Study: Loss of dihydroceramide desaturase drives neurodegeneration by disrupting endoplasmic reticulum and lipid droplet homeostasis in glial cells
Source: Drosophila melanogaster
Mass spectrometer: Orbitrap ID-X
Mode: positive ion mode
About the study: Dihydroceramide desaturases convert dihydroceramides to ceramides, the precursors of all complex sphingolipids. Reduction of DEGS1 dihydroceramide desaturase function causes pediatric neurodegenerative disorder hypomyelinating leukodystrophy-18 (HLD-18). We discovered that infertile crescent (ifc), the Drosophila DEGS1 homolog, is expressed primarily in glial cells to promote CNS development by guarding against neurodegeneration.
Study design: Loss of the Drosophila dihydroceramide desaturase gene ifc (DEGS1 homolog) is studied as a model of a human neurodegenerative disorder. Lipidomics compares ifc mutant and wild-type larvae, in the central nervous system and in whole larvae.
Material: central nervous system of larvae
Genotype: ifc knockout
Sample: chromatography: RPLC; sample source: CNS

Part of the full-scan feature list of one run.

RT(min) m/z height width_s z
14.29 707.533 5.3e4 7 1
14.29 1497.001 4.4e4 6 1
14.29 904.385 4.3e4 5 -
14.29 923.641 5.1e4 5 -
14.31 879.497 2.3e5 13 -
14.31 874.485 4.4e4 12 -
14.32 1297.986 4.6e4 7 1
14.34 512.504 7.2e4 32 -
14.35 460.269 1.5e5 43 1
14.35 530.348 1.5e5 42 -
14.35 811.476 8.9e4 6 -
14.35 659.500 6.4e4 6 -
14.35 1254.838 5.7e4 5 1
14.35 764.454 4.7e4 7 -
14.36 833.458 1.6e5 7 -
14.36 494.493 3.4e5 6 1
14.36 855.440 9.1e4 7 1
14.36 722.617 7.5e4 6 1
14.36 1134.421 4.4e4 6 -
14.37 679.476 2.1e5 6 1
14.37 936.476 1.7e5 7 -
14.37 1395.016 1.5e5 5 1
14.37 805.479 1.4e5 7 -
14.37 798.460 1.3e5 6 1
14.37 692.523 1.2e5 7 1
14.37 1416.998 6.4e4 5 1
14.37 719.465 5.7e4 5 -
14.37 877.422 4.9e4 8 -
14.38 834.461 9.4e4 6 -
14.38 861.633 8.9e4 6 1
14.38 847.617 8.8e4 7 1
14.38 1002.422 8.0e4 8 -
14.38 736.633 6.4e4 6 -
14.38 744.554 6.0e4 7 1
14.38 531.351 5.9e4 12 -
14.38 1270.017 5.3e4 4 -
14.38 980.440 1.3e5 8 1
14.40 804.476 2.9e5 7 -
14.40 937.479 7.8e4 7 -
14.40 1156.403 4.7e4 7 1
14.40 974.423 4.7e4 7 1
14.40 958.458 2.0e5 8 1
14.40 820.443 5.8e4 6 -
14.40 996.406 5.7e4 8 -
14.41 826.458 5.3e4 7 1
14.42 889.454 6.3e4 6 -
14.42 472.436 4.9e4 24 1
14.43 742.583 4.4e4 6 -
14.43 738.528 3.0e5 6 1
14.43 722.505 5.7e4 9 1
14.43 880.621 4.4e4 13 -
14.44 743.484 7.8e4 5 1
14.44 710.491 6.0e4 12 -
14.45 549.488 1.8e5 5 1
14.45 721.501 8.0e4 5 -
14.45 840.506 5.0e4 6 1
14.46 863.513 1.0e5 6 -
14.46 932.517 7.0e4 5 1
14.46 998.463 5.8e4 5 1
14.47 976.481 1.1e5 5 1
14.47 766.558 7.4e4 7 1
14.47 756.605 6.6e4 8 -
14.47 954.499 2.1e5 6 1
14.47 757.589 5.8e4 5 -
14.48 846.523 7.4e4 6 -
14.48 864.518 5.8e4 5 -
14.48 843.658 9.5e4 8 1
14.48 794.509 7.0e4 5 1
14.48 716.522 5.6e4 8 1
14.49 369.306 1.1e5 7 2
14.49 857.674 7.1e4 8 1
14.50 1444.037 1.5e5 5 1
14.50 836.594 5.6e4 29 -
14.50 865.458 1.0e5 7 -
14.50 1447.995 5.9e4 5 1
14.51 899.498 7.1e4 6 1
14.52 905.512 1.6e5 7 1
14.52 1081.476 6.5e4 8 -
14.52 936.568 5.0e4 23 -
14.53 738.607 3.2e5 7 1
14.53 948.653 6.3e4 6 1
14.53 1375.974 3.0e5 4 1
14.53 775.596 2.5e5 6 1
14.53 789.611 2.3e5 7 1
14.53 1397.956 9.1e4 5 1
14.53 885.537 9.0e4 6 -
14.53 902.403 7.5e4 8 1
14.53 415.212 7.2e4 46 -
14.53 726.446 7.1e4 6 1
14.53 794.425 6.9e4 8 1
14.53 603.526 6.6e4 6 -
14.53 1062.400 6.1e4 9 1
14.53 962.669 5.6e4 6 -
14.54 886.437 2.6e5 8 1
14.54 864.455 2.0e5 7 -
14.54 908.419 1.6e5 9 1
14.54 772.443 1.0e5 7 1
14.54 646.479 6.6e4 6 -
14.54 800.442 4.8e4 8 1
14.54 734.552 4.7e4 7 -
14.55 1059.494 8.4e4 8 1
14.55 817.433 8.4e4 9 -
14.55 1186.780 7.0e4 8 1
14.55 795.451 4.5e4 8 -
14.55 752.538 4.3e4 20 -
14.55 924.384 8.0e4 8 -
14.56 930.400 9.8e4 11 -
14.57 1289.944 7.9e4 6 1
14.57 470.420 7.4e4 12 1
14.57 430.653 5.0e4 4 -
14.57 645.476 1.5e5 8 2
14.57 512.416 5.1e4 272 -
14.58 952.382 5.8e4 9 -
14.58 502.316 5.5e4 27 -
14.58 931.404 5.1e4 8 -
14.60 440.863 8.7e4 5 -
14.60 576.448 2.5e5 3 -
14.60 504.445 2.1e5 4 1
14.60 418.881 1.3e5 5 -
14.61 546.491 3.4e5 4 1
14.61 560.507 2.3e5 4 1
14.61 396.899 1.2e5 6 -
14.61 268.104 9.0e4 798 -
14.61 481.369 4.8e4 3 -
14.63 531.431 3.6e5 1 -
14.63 641.492 8.2e4 3 -
14.63 532.476 5.4e4 4 -
14.63 747.517 8.9e4 3 -
14.64 792.570 1.0e5 11 -
14.64 767.301 8.5e4 2 -
14.65 773.317 1.5e5 3 -
14.65 531.451 1.3e5 2 -
14.65 531.470 1.1e5 1 -
14.65 767.526 1.1e5 4 -
14.66 729.354 2.8e5 4 -
14.66 638.367 2.0e5 8 1
14.66 720.544 1.2e5 6 -
14.66 663.479 1.1e5 2 -
14.67 615.360 2.8e5 6 1
14.67 1218.890 2.4e5 5 1
14.67 1226.806 2.1e5 5 1
14.67 636.530 2.1e5 7 -
14.67 576.507 2.1e5 8 -
14.67 535.420 1.8e5 6 -
14.67 591.456 1.1e5 4 -
14.67 528.410 1.1e5 5 -
14.67 766.523 3.1e5 4 -
14.68 576.487 3.0e5 5 -
14.68 574.450 1.5e5 6 -
14.68 630.512 1.3e5 5 -
14.68 576.417 9.1e4 3 -
14.68 622.515 2.6e5 5 -
14.68 621.377 1.6e5 7 -
14.68 556.400 1.2e5 5 -
14.69 562.450 2.4e5 8 -
14.69 571.361 1.9e5 7 -
14.69 273.188 1.5e5 5 -
14.69 745.319 1.3e5 7 -
14.69 927.299 1.2e5 7 -
14.69 363.220 1.2e5 4 -
14.69 648.523 1.1e5 5 -
14.70 662.475 2.9e5 7 -
14.70 1101.766 2.7e5 5 1
14.70 809.513 3.6e5 7 -
14.70 1339.912 1.6e5 3 -
14.70 905.317 1.2e5 7 -
14.70 887.648 1.1e5 5 -
14.71 831.585 2.8e5 7 1
14.71 751.335 3.6e5 8 1
14.71 632.559 3.3e5 7 -
14.71 531.451 1.9e5 4 -
14.71 332.331 1.7e5 25 -
14.71 607.495 1.5e5 8 -
14.71 514.400 1.5e5 7 -
14.71 962.491 1.3e5 6 -
14.71 984.473 1.2e5 5 -
14.71 563.453 1.2e5 6 -
14.71 611.348 1.1e5 8 -
14.72 683.347 1.6e5 6 -
14.72 779.539 1.1e5 5 -
14.73 773.317 1.1e5 4 -
14.73 810.516 1.1e5 3 -
14.73 645.523 2.0e5 8 -
14.73 767.300 1.1e5 2 -
14.73 985.476 7.8e4 4 -
14.74 830.492 1.9e5 7 -
14.74 512.416 6.2e4 6 -
14.74 963.494 5.9e4 3 -
14.74 954.499 6.3e4 4 -
14.75 1154.749 1.8e5 5 -
14.75 824.475 7.7e4 4 -
14.76 759.563 1.4e5 8 -
14.76 747.517 9.3e4 4 -
14.76 484.473 8.1e4 4 -
14.76 228.196 5.6e4 3 -
14.76 832.504 5.2e4 5 -
14.76 660.559 4.5e4 3 -
14.76 476.306 4.5e4 5 -
14.76 681.473 1.3e5 4 -
14.76 1256.929 5.4e4 5 -
14.76 452.395 4.5e4 4 -
14.77 782.592 2.7e5 5 1
14.77 754.561 1.7e5 5 -
14.77 610.577 1.2e5 12 -
14.77 769.499 1.1e5 3 1
14.77 761.516 6.9e4 4 -
14.77 577.496 6.6e4 2 -
14.77 572.364 6.0e4 3 -
14.77 547.472 4.3e4 5 -
14.78 719.614 1.0e5 4 -
14.78 1077.802 5.7e4 3 -
14.78 861.548 2.8e5 4 1
14.78 512.504 2.7e5 5 1
14.78 575.503 2.2e5 4 -
14.78 1099.784 1.7e5 4 1
14.78 1155.751 1.4e5 6 -
14.78 650.475 1.1e5 4 1
14.78 647.538 6.6e4 3 -
14.78 321.878 4.6e4 2 -
14.78 767.331 4.5e4 4 -
14.78 360.362 4.3e4 2 -
14.79 696.538 3.5e5 4 1
14.79 906.606 1.5e5 4 -
14.79 1094.829 9.5e4 3 1
14.79 397.346 9.4e4 4 -
14.79 440.358 6.6e4 37 -
14.79 352.935 6.4e4 33 -
14.79 755.608 4.9e4 2 -
14.80 883.530 1.6e5 4 1
14.80 1226.807 8.1e4 4 -
14.80 641.502 7.0e4 4 -
14.80 690.543 5.8e4 4 -
14.80 1122.860 5.2e4 4 -
14.80 531.351 4.7e4 10 -
14.80 388.254 4.4e4 34 -
14.81 585.358 3.4e5 5 1
14.81 907.609 9.0e4 4 -
14.81 572.863 6.8e4 31 -
14.81 1110.823 6.6e4 3 1
14.81 1059.494 4.8e4 3 -
14.81 620.492 3.1e5 5 1
14.81 1254.838 6.9e4 4 -
14.81 1115.779 6.2e4 4 1
14.81 650.530 5.0e4 5 -
14.82 905.512 4.9e4 4 -
14.82 590.445 8.3e4 6 -
14.82 417.330 5.7e4 4 1
14.83 649.526 2.6e5 6 -
14.83 530.348 1.4e5 28 -
14.83 681.494 8.5e4 7 1
14.83 1255.841 4.7e4 5 1
14.83 537.379 4.5e4 9 -
14.84 605.456 2.1e5 5 1
14.84 573.488 1.7e5 7 1
14.84 576.450 1.6e5 4 -
14.84 606.476 9.2e4 6 -
14.84 748.512 6.9e4 5 1
14.84 210.134 1.0e5 35 -
14.84 866.575 4.8e4 5 -
14.85 1428.006 9.2e4 5 1
14.86 801.612 1.3e5 6 1
14.86 934.434 1.3e5 6 -
14.86 815.627 1.1e5 6 1
14.86 820.441 5.7e4 5 -
14.86 461.273 5.0e4 8 -
14.86 798.459 5.0e4 6 -
14.86 1166.785 4.9e4 5 1
14.86 1139.758 4.7e4 5 -
14.87 758.471 3.0e5 6 1
14.87 890.471 1.0e5 6 1
14.87 956.416 1.0e5 7 -
14.87 502.316 5.1e4 31 -
14.88 912.452 2.0e5 7 1
14.88 1138.755 5.9e4 6 -
14.88 928.420 4.8e4 6 1
14.89 843.448 8.5e4 6 1
14.89 935.438 6.8e4 7 -
14.89 957.419 5.1e4 6 -
14.89 1110.397 4.9e4 6 -
14.89 766.553 7.5e4 26 -
14.89 950.400 5.1e4 8 1
14.90 724.507 6.7e4 23 -
14.90 978.398 5.7e4 7 -
14.90 540.447 4.7e4 36 -
14.91 804.551 1.8e5 12 1
14.92 470.420 8.9e4 25 -
14.95 722.509 4.7e4 7 1
14.96 518.404 1.3e5 7 2
14.96 790.559 1.1e5 5 1
14.97 1034.797 1.4e5 7 1
14.98 517.903 2.0e5 7 1
14.98 374.917 7.1e4 31 -
14.98 304.888 4.5e4 29 -
14.98 766.523 1.7e5 5 1
14.98 808.510 1.1e5 6 1
14.99 242.917 1.8e5 31 -
14.99 418.881 1.8e5 31 -
14.99 396.899 1.5e5 33 -
15.00 594.845 5.8e4 20 -
15.00 616.827 4.6e4 13 -
15.00 724.572 1.1e5 5 1
15.00 830.492 5.4e4 7 1
15.02 255.945 7.0e4 33 -
15.02 698.473 4.4e4 7 -
15.02 462.845 8.1e4 14 -
15.02 456.828 4.6e4 15 -
15.03 676.491 2.9e5 7 1
15.03 220.935 2.4e5 32 -
15.03 440.863 1.4e5 24 -
15.03 434.846 7.2e4 16 -
15.03 264.899 6.9e4 23 -
15.03 224.907 4.3e4 14 -
15.05 422.399 1.9e5 7 1
15.06 774.528 1.9e5 5 -
15.08 664.491 1.1e5 7 1
15.08 775.531 8.3e4 6 1
15.10 928.421 4.9e4 7 1
15.10 801.612 1.4e5 7 1
15.10 815.627 1.3e5 6 1
15.10 759.565 5.6e4 6 1
15.10 752.462 4.6e4 6 1
15.11 1428.006 9.8e4 4 -
15.11 798.459 5.3e4 6 1
15.11 758.471 3.6e5 7 1
15.11 912.452 2.2e5 7 1
15.11 934.434 1.7e5 7 1
15.11 573.488 1.6e5 6 1
15.11 956.416 1.2e5 7 1
15.11 1449.987 5.8e4 5 1
15.11 820.441 5.6e4 7 1
15.11 774.444 4.3e4 4 1
15.12 728.520 1.3e5 8 1
15.12 843.448 9.2e4 7 1
15.12 950.400 5.4e4 7 1
15.12 826.458 4.9e4 7 1
15.12 821.466 4.8e4 6 -
15.13 708.545 2.6e5 7 1
15.13 890.471 1.2e5 7 1
15.13 1429.009 8.2e4 5 1
15.13 978.398 7.1e4 7 1
15.14 654.530 7.6e4 5 1
15.14 714.536 4.9e4 4 -
15.15 496.421 4.8e4 51 -
15.15 553.895 4.5e4 7 -
15.16 468.390 5.4e4 40 -
15.17 208.181 5.3e4 20 -
15.17 225.207 2.7e5 17 -
15.17 770.569 2.0e5 6 1
15.19 645.476 7.2e4 7 2
15.19 253.239 1.6e5 17 -
15.21 661.528 5.8e4 6 -
15.23 327.895 7.6e4 23 -
15.23 412.864 6.7e4 8 -
15.23 743.240 5.3e4 4 1
15.23 520.485 4.7e4 25 -
15.23 282.906 4.5e4 32 -
15.24 703.510 1.6e5 11 -
15.24 886.513 2.0e5 7 1
15.24 928.560 2.0e5 7 1
15.24 858.482 1.5e5 8 -
15.24 942.576 8.0e4 6 1
15.24 819.588 4.5e4 3 1
15.25 716.229 3.1e5 5 1
15.25 791.557 1.3e5 4 -
15.25 744.260 7.6e4 5 1
15.25 914.544 5.9e4 7 1
15.26 702.507 3.5e5 11 -
15.26 649.528 1.9e5 10 -
15.26 859.484 8.0e4 9 1
15.26 905.672 5.7e4 5 1
15.26 704.457 5.1e4 3 -
15.27 810.574 2.1e5 5 1
15.27 724.514 1.2e5 5 -
15.27 795.588 9.0e4 4 1
15.27 797.605 8.7e4 4 1
15.27 784.575 6.3e4 3 1
15.27 960.450 5.9e4 9 1
15.27 719.428 4.8e4 3 1
15.28 784.486 1.9e5 6 -
15.28 938.468 1.1e5 6 -
15.28 648.496 8.7e4 5 1
15.28 796.608 5.9e4 6 -
15.28 753.541 5.4e4 5 -
15.28 1407.997 4.4e4 3 -
15.28 547.399 4.3e4 5 -
15.28 869.463 4.3e4 5 -
15.28 743.531 1.0e5 6 -
15.28 703.454 8.6e4 5 -
15.28 650.531 7.9e4 9 -
15.28 368.389 5.1e4 6 -
15.29 690.507 1.6e5 8 1
15.29 827.627 1.0e5 6 -
15.29 1059.441 5.0e4 3 -
15.29 785.489 9.3e4 5 -
15.29 744.452 5.5e4 37 -
15.30 764.510 8.8e4 6 -
15.30 841.643 8.4e4 6 -
15.30 861.536 7.6e4 9 -
15.30 865.001 4.4e4 3 -
15.31 203.086 1.1e5 39 -
